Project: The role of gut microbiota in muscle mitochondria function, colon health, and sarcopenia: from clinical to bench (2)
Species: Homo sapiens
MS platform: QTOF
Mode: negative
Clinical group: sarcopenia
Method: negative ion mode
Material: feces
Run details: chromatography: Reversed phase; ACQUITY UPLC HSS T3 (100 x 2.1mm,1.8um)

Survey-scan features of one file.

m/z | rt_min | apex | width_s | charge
373.259 | 5.40 | 8.1e2 | 4 | -
501.261 | 5.40 | 5.9e2 | 4 | -
274.144 | 5.41 | 6.8e2 | 3 | -
305.149 | 5.41 | 3.9e2 | 2 | -
269.045 | 5.42 | 6.2e2 | 7 | -
432.240 | 5.42 | 5.0e2 | 2 | -
220.845 | 5.42 | 3.0e2 | 7 | -
445.225 | 5.42 | 5.6e2 | 3 | -
609.326 | 5.42 | 3.6e2 | 5 | -
407.279 | 5.43 | 8.2e2 | 4 | -
581.277 | 5.43 | 7.1e2 | 5 | -
475.232 | 5.43 | 4.9e2 | 2 | -
377.069 | 5.43 | 3.7e2 | 4 | -
347.185 | 5.44 | 5.1e2 | 2 | -
551.267 | 5.44 | 3.7e2 | 3 | -
281.248 | 5.44 | 3.1e2 | 4 | -
321.172 | 5.45 | 5.1e2 | 5 | -
308.118 | 5.45 | 3.6e2 | 6 | -
173.012 | 5.45 | 3.2e2 | 14 | -
197.903 | 5.45 | 3.2e2 | 5 | -
515.267 | 5.46 | 9.3e2 | 4 | -
539.303 | 5.46 | 6.6e2 | 6 | -
201.834 | 5.46 | 6.5e2 | 19 | -
569.313 | 5.46 | 5.5e2 | 6 | -
465.179 | 5.46 | 4.4e2 | 5 | -
415.178 | 5.46 | 4.1e2 | 10 | -
456.106 | 5.46 | 4.1e2 | 5 | -
214.145 | 5.46 | 3.0e2 | 2 | -
347.150 | 5.47 | 7.9e2 | 3 | -
303.128 | 5.47 | 4.1e2 | 5 | -
691.313 | 5.47 | 3.1e2 | 3 | -
375.994 | 5.47 | 4.8e2 | 2 | -
324.130 | 5.47 | 3.4e2 | 4 | -
411.970 | 5.48 | 5.1e2 | 2 | -
430.225 | 5.48 | 5.0e2 | 6 | -
625.320 | 5.48 | 4.1e2 | 5 | -
471.202 | 5.48 | 3.5e2 | 4 | -
179.108 | 5.49 | 1.0e3 | 3 | -
315.159 | 5.49 | 8.3e2 | 5 | -
223.098 | 5.49 | 7.4e2 | 2 | -
348.108 | 5.49 | 6.3e2 | 3 | -
297.040 | 5.49 | 5.3e2 | 4 | -
378.154 | 5.49 | 5.1e2 | 6 | -
413.199 | 5.49 | 5.0e2 | 5 | -
451.163 | 5.49 | 4.4e2 | 5 | -
407.173 | 5.50 | 1.3e3 | 17 | -
299.055 | 5.50 | 5.8e2 | 3 | -
445.953 | 5.50 | 4.3e2 | 2 | -
113.989 | 5.50 | 2.8e2 | 5 | -
272.129 | 5.51 | 1.1e3 | 4 | -
607.311 | 5.51 | 6.7e2 | 4 | -
343.212 | 5.51 | 5.4e2 | 10 | -
392.135 | 5.51 | 5.3e2 | 2 | -
329.139 | 5.51 | 4.1e2 | 2 | -
241.123 | 5.51 | 3.6e2 | 2 | -
514.892 | 5.51 | 3.2e2 | 12 | -
387.201 | 5.52 | 1.6e3 | 4 | -
413.166 | 5.52 | 4.6e2 | 5 | -
384.177 | 5.52 | 1.6e3 | 3 | 1
259.181 | 5.52 | 1.5e3 | 4 | 1
174.997 | 5.52 | 1.3e3 | 3 | -
368.182 | 5.52 | 1.2e3 | 3 | -
357.157 | 5.52 | 1.2e3 | 3 | -
400.172 | 5.52 | 6.9e2 | 3 | -
609.363 | 5.52 | 5.2e2 | 2 | -
359.154 | 5.52 | 4.5e2 | 2 | -
373.157 | 5.52 | 4.2e2 | 3 | -
233.165 | 5.52 | 3.9e2 | 2 | -
337.175 | 5.52 | 3.8e2 | 3 | -
981.015 | 5.52 | 2.7e2 | 5 | -
253.108 | 5.53 | 1.0e3 | 3 | -
482.229 | 5.53 | 4.3e2 | 2 | -
363.145 | 5.53 | 3.3e2 | 3 | -
437.100 | 5.54 | 1.6e3 | 3 | 1
281.082 | 5.54 | 1.2e3 | 3 | -
468.258 | 5.54 | 8.7e2 | 3 | -
561.962 | 5.54 | 4.9e2 | 2 | -
563.961 | 5.54 | 4.6e2 | 2 | -
271.154 | 5.54 | 4.6e2 | 3 | -
193.816 | 5.54 | 3.8e2 | 23 | -
443.174 | 5.54 | 3.8e2 | 6 | -
587.321 | 5.54 | 3.4e2 | 7 | -
643.330 | 5.54 | 3.2e2 | 4 | -
395.196 | 5.55 | 1.2e3 | 4 | 1
441.240 | 5.55 | 1.0e3 | 4 | -
431.173 | 5.55 | 6.4e2 | 7 | -
585.307 | 5.55 | 4.0e2 | 9 | -
516.186 | 5.55 | 3.1e2 | 3 | -
351.137 | 5.55 | 3.0e2 | 4 | -
609.327 | 5.56 | 7.4e2 | 6 | -
647.318 | 5.56 | 5.9e2 | 5 | -
307.165 | 5.56 | 5.5e2 | 6 | -
674.338 | 5.57 | 7.8e2 | 6 | -
456.270 | 5.57 | 6.6e2 | 4 | -
429.250 | 5.57 | 5.6e2 | 4 | -
197.904 | 5.57 | 3.9e2 | 15 | -
709.310 | 5.57 | 2.9e2 | 4 | -
243.030 | 5.58 | 1.9e3 | 4 | 1
379.212 | 5.58 | 9.4e2 | 3 | -
229.144 | 5.58 | 4.0e2 | 18 | -
191.035 | 5.58 | 3.8e2 | 3 | -
425.182 | 5.58 | 3.5e2 | 9 | -
677.294 | 5.59 | 8.7e2 | 4 | -
143.865 | 5.59 | 8.0e2 | 48 | -
203.832 | 5.59 | 4.9e2 | 25 | -
313.107 | 5.59 | 3.8e2 | 5 | -
657.344 | 5.60 | 7.1e2 | 4 | -
276.160 | 5.60 | 4.1e2 | 2 | -
341.196 | 5.60 | 3.7e2 | 9 | -
467.271 | 5.60 | 3.2e2 | 5 | -
324.132 | 5.60 | 3.0e2 | 5 | -
259.816 | 5.61 | 1.1e3 | 46 | -
704.313 | 5.61 | 5.0e2 | 3 | -
469.192 | 5.61 | 3.6e2 | 6 | -
389.163 | 5.61 | 3.5e2 | 13 | -
335.196 | 5.62 | 4.8e2 | 2 | -
481.173 | 5.62 | 3.7e2 | 4 | -
369.173 | 5.62 | 7.9e2 | 7 | -
197.118 | 5.62 | 7.1e2 | 4 | -
537.211 | 5.62 | 4.1e2 | 3 | -
313.110 | 5.62 | 3.6e2 | 9 | -
179.842 | 5.62 | 3.4e2 | 2 | -
313.144 | 5.63 | 1.9e3 | 3 | -
600.206 | 5.63 | 1.0e3 | 3 | 1
349.120 | 5.63 | 9.4e2 | 3 | -
598.192 | 5.63 | 4.5e2 | 2 | -
198.907 | 5.63 | 3.3e2 | 13 | -
487.235 | 5.64 | 8.5e2 | 6 | 1
331.153 | 5.64 | 6.2e2 | 2 | -
172.994 | 5.64 | 4.5e2 | 3 | -
303.127 | 5.65 | 8.9e2 | 4 | -
170.997 | 5.65 | 8.7e2 | 4 | -
403.269 | 5.66 | 1.2e3 | 7 | -
430.225 | 5.66 | 1.1e3 | 4 | -
129.092 | 5.66 | 8.7e2 | 34 | -
515.227 | 5.66 | 5.7e2 | 2 | -
297.040 | 5.66 | 5.5e2 | 6 | -
518.203 | 5.66 | 4.5e2 | 2 | -
170.885 | 5.66 | 3.5e2 | 5 | -
217.850 | 5.66 | 3.0e2 | 7 | -
243.159 | 5.66 | 2.9e2 | 16 | -
127.113 | 5.67 | 8.3e2 | 29 | -
466.264 | 5.67 | 5.6e2 | 8 | -
327.217 | 5.67 | 4.6e2 | 13 | -
399.183 | 5.67 | 1.3e3 | 4 | 1
241.144 | 5.67 | 3.0e2 | 6 | -
194.928 | 5.68 | 7.4e2 | 41 | -
497.347 | 5.68 | 3.6e2 | 2 | -
210.949 | 5.68 | 2.9e2 | 5 | -
433.188 | 5.69 | 6.7e2 | 4 | -
437.183 | 5.69 | 3.8e2 | 3 | -
569.313 | 5.69 | 3.6e2 | 8 | -
80.966 | 5.69 | 2.7e2 | 3 | -
397.212 | 5.70 | 1.9e3 | 3 | 1
677.294 | 5.70 | 1.0e3 | 7 | 1
641.317 | 5.70 | 1.0e3 | 9 | 1
146.966 | 5.70 | 8.4e2 | 52 | -
704.312 | 5.70 | 6.4e2 | 8 | 1
371.150 | 5.71 | 1.3e3 | 3 | -
391.247 | 5.71 | 8.1e2 | 3 | -
675.327 | 5.71 | 6.1e2 | 8 | -
223.840 | 5.71 | 5.9e2 | 27 | -
460.207 | 5.71 | 4.4e2 | 4 | -
556.238 | 5.71 | 3.9e2 | 2 | -
493.242 | 5.71 | 3.6e2 | 3 | -
440.276 | 5.72 | 1.4e3 | 3 | 1
395.196 | 5.72 | 9.1e2 | 3 | -
317.142 | 5.72 | 1.5e3 | 4 | 1
407.279 | 5.72 | 9.4e2 | 3 | -
656.321 | 5.72 | 4.8e2 | 14 | 1
359.269 | 5.72 | 4.7e2 | 4 | -
553.283 | 5.72 | 3.6e2 | 6 | -
413.256 | 5.73 | 1.1e3 | 4 | 1
734.243 | 5.73 | 8.4e2 | 3 | 1
671.247 | 5.73 | 6.0e2 | 3 | -
707.223 | 5.73 | 5.1e2 | 2 | -
121.029 | 5.73 | 4.3e2 | 5 | -
307.164 | 5.73 | 3.5e2 | 4 | -
437.301 | 5.73 | 3.0e2 | 2 | -
183.139 | 5.74 | 1.6e3 | 4 | -
674.333 | 5.74 | 9.5e2 | 5 | -
403.925 | 5.74 | 6.0e2 | 2 | -
401.927 | 5.74 | 6.0e2 | 2 | -
647.317 | 5.74 | 5.1e2 | 2 | -
415.177 | 5.74 | 4.4e2 | 28 | -
405.263 | 5.74 | 4.3e2 | 3 | -
323.160 | 5.74 | 3.8e2 | 3 | -
399.166 | 5.75 | 1.4e3 | 3 | -
218.079 | 5.75 | 5.4e2 | 2 | -
364.939 | 5.75 | 5.3e2 | 4 | -
531.297 | 5.75 | 5.0e2 | 4 | -
160.110 | 5.75 | 4.6e2 | 2 | -
351.993 | 5.75 | 4.0e2 | 2 | -
709.311 | 5.75 | 3.6e2 | 2 | -
116.050 | 5.75 | 3.3e2 | 2 | -
307.121 | 5.76 | 5.0e2 | 5 | -
366.937 | 5.76 | 3.9e2 | 2 | -
209.949 | 5.77 | 1.3e3 | 17 | -
257.175 | 5.77 | 3.4e2 | 8 | -
568.301 | 5.77 | 3.0e2 | 8 | -
443.173 | 5.77 | 1.6e3 | 3 | 1
283.118 | 5.77 | 1.0e3 | 3 | -
359.095 | 5.77 | 5.0e2 | 2 | -
422.090 | 5.77 | 4.0e2 | 2 | -
103.977 | 5.77 | 3.3e2 | 4 | -
309.125 | 5.78 | 3.8e2 | 4 | -
487.304 | 5.79 | 5.9e2 | 4 | -
503.336 | 5.79 | 4.5e2 | 3 | -
565.283 | 5.79 | 3.4e2 | 5 | -
222.831 | 5.79 | 3.4e2 | 7 | -
641.352 | 5.80 | 9.1e2 | 4 | -
538.192 | 5.80 | 6.2e2 | 3 | -
243.898 | 5.80 | 5.5e2 | 25 | -
211.946 | 5.80 | 3.3e2 | 3 | -
594.336 | 5.80 | 3.2e2 | 7 | -
535.215 | 5.80 | 2.8e2 | 2 | -
371.149 | 5.81 | 9.6e2 | 3 | -
413.199 | 5.81 | 6.1e2 | 7 | -
637.322 | 5.81 | 1.0e3 | 3 | 1
465.178 | 5.81 | 8.5e2 | 4 | -
635.306 | 5.81 | 5.1e2 | 3 | -
141.128 | 5.81 | 3.2e2 | 5 | -
187.096 | 5.82 | 2.7e2 | 3 | -
751.332 | 5.83 | 3.8e2 | 2 | -
429.194 | 5.84 | 1.3e3 | 5 | -
117.020 | 5.84 | 5.3e2 | 27 | -
525.250 | 5.84 | 3.2e2 | 15 | -
107.051 | 5.85 | 1.7e3 | 3 | -
165.056 | 5.85 | 6.8e2 | 4 | -
355.071 | 5.85 | 5.0e2 | 3 | -
417.060 | 5.85 | 4.7e2 | 3 | -
405.093 | 5.85 | 4.5e2 | 6 | -
455.958 | 5.85 | 4.3e2 | 4 | -
379.114 | 5.85 | 2.9e2 | 3 | -
189.056 | 5.86 | 1.6e3 | 3 | -
319.094 | 5.86 | 1.3e3 | 4 | -
705.398 | 5.86 | 1.3e3 | 2 | 1
382.089 | 5.86 | 6.5e2 | 3 | -
485.251 | 5.86 | 5.4e2 | 4 | -
470.275 | 5.86 | 3.8e2 | 3 | -
443.256 | 5.86 | 9.1e2 | 4 | -
418.113 | 5.86 | 6.0e2 | 4 | -
121.066 | 5.86 | 5.3e2 | 3 | -
415.047 | 5.86 | 4.6e2 | 3 | -
684.119 | 5.86 | 4.3e2 | 3 | -
151.077 | 5.87 | 5.4e2 | 3 | -
164.836 | 5.88 | 1.2e3 | 129 | -
551.267 | 5.88 | 6.9e2 | 8 | -
263.128 | 5.88 | 4.4e2 | 3 | -
673.342 | 5.88 | 2.9e2 | 3 | -
401.087 | 5.89 | 3.3e2 | 2 | -
409.258 | 5.90 | 4.0e2 | 2 | -
198.907 | 5.90 | 3.2e2 | 9 | -
553.279 | 5.90 | 2.7e2 | 3 | -
329.233 | 5.91 | 8.0e2 | 4 | -
118.919 | 5.91 | 3.8e2 | 10 | -
568.301 | 5.91 | 4.1e2 | 10 | -
607.308 | 5.91 | 3.4e2 | 5 | -
269.082 | 5.92 | 5.1e2 | 2 | -
494.129 | 5.92 | 4.7e2 | 2 | -
309.125 | 5.92 | 3.2e2 | 4 | -
605.295 | 5.93 | 6.5e2 | 4 | -
359.207 | 5.93 | 4.6e2 | 3 | -
553.318 | 5.93 | 3.7e2 | 15 | -
389.163 | 5.94 | 5.5e2 | 18 | -
173.013 | 5.94 | 3.1e2 | 7 | -
103.977 | 5.94 | 3.0e2 | 6 | -
259.025 | 5.95 | 4.1e2 | 2 | -
607.312 | 5.95 | 3.8e2 | 5 | -
672.323 | 5.96 | 6.0e2 | 4 | -
645.302 | 5.96 | 3.9e2 | 4 | -
609.327 | 5.96 | 2.0e3 | 5 | 1
141.868 | 5.96 | 8.5e2 | 10 | -
323.185 | 5.96 | 5.5e2 | 4 | -
432.168 | 5.96 | 3.7e2 | 5 | -
531.297 | 5.96 | 3.0e2 | 2 | -
426.065 | 5.98 | 6.5e2 | 3 | -
585.308 | 5.98 | 3.6e2 | 7 | -
203.832 | 5.98 | 3.4e2 | 6 | -
397.167 | 5.98 | 2.9e2 | 4 | -
519.379 | 5.99 | 9.9e2 | 4 | 1
188.137 | 5.99 | 6.9e2 | 20 | -
257.082 | 5.99 | 5.7e2 | 2 | -
364.197 | 5.99 | 4.7e2 | 3 | -
428.062 | 5.99 | 4.3e2 | 3 | -
261.161 | 5.99 | 3.8e2 | 4 | -
425.181 | 5.99 | 3.7e2 | 10 | -
255.065 | 5.99 | 3.2e2 | 4 | -
385.168 | 6.00 | 1.0e3 | 4 | 1
220.846 | 6.00 | 3.4e2 | 9 | -
378.203 | 6.00 | 3.1e2 | 4 | -
170.886 | 6.00 | 3.0e2 | 6 | -
444.014 | 6.01 | 4.4e2 | 2 | -
417.321 | 6.01 | 3.9e2 | 8 | -
406.039 | 6.01 | 3.8e2 | 2 | -
803.337 | 6.01 | 3.8e2 | 4 | -
185.118 | 6.01 | 1.7e3 | 32 | -
344.170 | 6.01 | 1.2e3 | 3 | -
317.151 | 6.01 | 8.2e2 | 2 | -
496.087 | 6.01 | 5.6e2 | 3 | -
369.134 | 6.01 | 5.2e2 | 2 | -
482.227 | 6.01 | 4.5e2 | 3 | -
223.840 | 6.01 | 4.4e2 | 8 | -
442.016 | 6.01 | 4.2e2 | 2 | -
379.213 | 6.02 | 5.4e2 | 5 | -
309.127 | 6.02 | 4.2e2 | 10 | -
485.220 | 6.03 | 9.6e2 | 16 | 1
397.205 | 6.03 | 5.1e2 | 4 | -
363.941 | 6.03 | 3.0e2 | 8 | -
307.166 | 6.03 | 2.8e2 | 2 | -
515.267 | 6.04 | 8.9e2 | 4 | 1
358.004 | 6.04 | 2.9e2 | 2 | -
389.985 | 6.05 | 1.7e3 | 4 | -
481.276 | 6.05 | 9.2e2 | 3 | -
395.243 | 6.05 | 7.2e2 | 3 | -
497.241 | 6.05 | 6.8e2 | 2 | -
349.092 | 6.05 | 6.2e2 | 4 | -
292.140 | 6.05 | 5.8e2 | 3 | -
365.058 | 6.05 | 5.7e2 | 3 | -
185.154 | 6.05 | 5.4e2 | 3 | -
393.979 | 6.05 | 4.7e2 | 3 | -
411.189 | 6.05 | 3.0e2 | 4 | -
314.117 | 6.06 | 1.7e3 | 4 | -
391.982 | 6.06 | 1.6e3 | 4 | -
239.092 | 6.06 | 7.6e2 | 3 | -
303.068 | 6.06 | 4.7e2 | 2 | -
183.139 | 6.06 | 2.8e2 | 4 | -
467.226 | 6.06 | 1.4e3 | 3 | -
327.113 | 6.06 | 7.8e2 | 4 | -
311.223 | 6.06 | 5.4e2 | 3 | -
348.059 | 6.06 | 4.2e2 | 4 | -
529.282 | 6.07 | 7.1e2 | 4 | -
265.121 | 6.07 | 4.3e2 | 3 | -
315.628 | 6.08 | 4.0e2 | 21 | -
436.078 | 6.08 | 3.5e2 | 3 | -
405.263 | 6.09 | 1.6e3 | 4 | -
468.259 | 6.09 | 9.1e2 | 3 | -
441.240 | 6.09 | 7.3e2 | 3 | -
176.837 | 6.09 | 5.0e2 | 74 | -
558.253 | 6.10 | 4.7e2 | 3 | -
553.309 | 6.10 | 3.6e2 | 5 | -
257.174 | 6.10 | 3.3e2 | 11 | -
495.259 | 6.11 | 1.5e3 | 3 | 1
495.331 | 6.11 | 1.5e3 | 3 | 1
471.286 | 6.11 | 8.1e2 | 3 | -
817.330 | 6.11 | 7.2e2 | 3 | -
799.319 | 6.11 | 4.4e2 | 12 | -
498.305 | 6.11 | 3.6e2 | 2 | -
203.832 | 6.11 | 2.9e2 | 3 | -
835.340 | 6.11 | 4.0e2 | 3 | -
407.278 | 6.11 | 3.8e2 | 2 | -
325.201 | 6.11 | 2.9e2 | 7 | -
257.082 | 6.12 | 7.8e2 | 3 | -
473.281 | 6.12 | 4.3e2 | 2 | -
359.206 | 6.12 | 3.5e2 | 2 | -
94.981 | 6.12 | 3.3e2 | 5 | -
210.950 | 6.12 | 3.0e2 | 2 | -
298.116 | 6.13 | 2.7e2 | 3 | -
217.849 | 6.14 | 3.2e2 | 3 | -
594.335 | 6.15 | 7.7e2 | 39 | -
482.285 | 6.15 | 3.9e2 | 2 | -
467.275 | 6.15 | 2.9e2 | 3 | -
279.123 | 6.15 | 2.9e2 | 2 | -
415.178 | 6.16 | 4.0e2 | 3 | -
173.013 | 6.16 | 3.2e2 | 5 | -
330.086 | 6.17 | 1.3e3 | 3 | -
314.115 | 6.17 | 6.7e2 | 3 | -
279.159 | 6.17 | 6.0e2 | 3 | -
379.213 | 6.17 | 4.2e2 | 3 | -
317.134 | 6.17 | 4.0e2 | 3 | -
298.145 | 6.17 | 3.5e2 | 2 | -
348.059 | 6.17 | 3.4e2 | 2 | -
342.155 | 6.17 | 3.3e2 | 2 | -
356.006 | 6.18 | 1.1e3 | 3 | -
389.985 | 6.18 | 8.1e2 | 3 | -
455.207 | 6.18 | 7.1e2 | 2 | -
391.982 | 6.18 | 6.2e2 | 3 | -
443.210 | 6.18 | 6.2e2 | 6 | -
467.198 | 6.18 | 4.5e2 | 6 | -
167.144 | 6.18 | 3.6e2 | 3 | -
363.941 | 6.18 | 3.1e2 | 7 | -
406.267 | 6.18 | 3.1e2 | 4 | -
503.336 | 6.19 | 1.6e3 | 4 | 1
316.134 | 6.19 | 1.1e3 | 57 | 2
517.282 | 6.19 | 3.8e2 | 4 | -
473.325 | 6.19 | 3.7e2 | 2 | -
537.288 | 6.20 | 1.1e3 | 10 | -
539.305 | 6.20 | 9.3e2 | 6 | 1
525.251 | 6.20 | 5.6e2 | 5 | -
377.199 | 6.21 | 1.9e3 | 12 | 1
253.050 | 6.21 | 1.1e3 | 10 | -
465.284 | 6.21 | 5.7e2 | 3 | -
129.092 | 6.21 | 8.0e2 | 4 | -
485.219 | 6.22 | 4.7e2 | 5 | -
394.198 | 6.22 | 3.7e2 | 2 | -
393.267 | 6.23 | 6.5e2 | 4 | -
451.200 | 6.23 | 5.4e2 | 5 | -
249.015 | 6.24 | 9.4e2 | 5 | -
204.031 | 6.24 | 8.5e2 | 5 | -
538.291 | 6.24 | 3.4e2 | 10 | -
